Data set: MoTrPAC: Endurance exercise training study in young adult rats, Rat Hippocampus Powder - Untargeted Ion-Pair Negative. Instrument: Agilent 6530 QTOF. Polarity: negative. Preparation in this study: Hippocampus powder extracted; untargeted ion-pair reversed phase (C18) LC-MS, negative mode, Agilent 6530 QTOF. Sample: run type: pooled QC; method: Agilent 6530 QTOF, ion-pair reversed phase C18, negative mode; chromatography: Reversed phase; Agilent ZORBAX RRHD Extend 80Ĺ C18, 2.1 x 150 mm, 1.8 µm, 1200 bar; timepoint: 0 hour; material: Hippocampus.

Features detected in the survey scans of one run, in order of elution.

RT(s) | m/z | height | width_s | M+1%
1016 | 878.517 | 2.1e3 | 46 | -
1016 | 613.384 | 1.4e3 | 8 | -
1016 | 859.540 | 1.4e3 | 12 | -
1016 | 638.984 | 9.9e2 | 24 | -
1016 | 1061.000 | 9.8e2 | 11 | 90
1017 | 1018.514 | 3.2e3 | 10 | -
1017 | 1019.014 | 1.9e3 | 11 | 112
1017 | 850.547 | 1.6e3 | 18 | -
1019 | 903.463 | 1.9e3 | 7 | 90
1019 | 639.399 | 1.4e3 | 14 | -
1019 | 1060.500 | 1.2e3 | 9 | 71
1020 | 1018.011 | 2.7e3 | 10 | -
1020 | 729.596 | 2.4e3 | 20 | -
1020 | 867.574 | 1.6e3 | 6 | -
1020 | 842.583 | 1.3e3 | 16 | -
1020 | 838.564 | 1.1e3 | 17 | -
1020 | 974.497 | 1.1e3 | 9 | -
1020 | 640.401 | 1.0e3 | 9 | -
1020 | 1020.504 | 1.0e3 | 17 | -
1021 | 359.296 | 2.0e3 | 7 | -
1021 | 513.230 | 1.8e3 | 10 | -
1021 | 734.621 | 1.1e3 | 22 | -
1022 | 889.525 | 2.1e3 | 13 | -
1022 | 614.251 | 1.8e3 | 13 | -
1022 | 1038.018 | 1.4e3 | 13 | 73
1022 | 620.200 | 1.4e3 | 10 | -
1022 | 838.511 | 1.1e3 | 6 | -
1022 | 1042.844 | 9.9e2 | 6 | -
1023 | 529.273 | 4.0e3 | 10 | 37
1023 | 535.223 | 3.4e3 | 8 | 30
1023 | 613.559 | 3.4e3 | 9 | 52
1023 | 895.771 | 2.9e3 | 7 | 70
1023 | 753.526 | 1.6e3 | 7 | 74
1023 | 1014.810 | 1.5e3 | 7 | 51
1023 | 511.257 | 1.4e3 | 9 | -
1023 | 538.197 | 1.3e3 | 9 | -
1023 | 985.830 | 1.3e3 | 11 | 85
1023 | 977.775 | 1.0e3 | 4 | -
1023 | 901.571 | 1.0e3 | 14 | -
1024 | 428.252 | 3.5e3 | 9 | 29
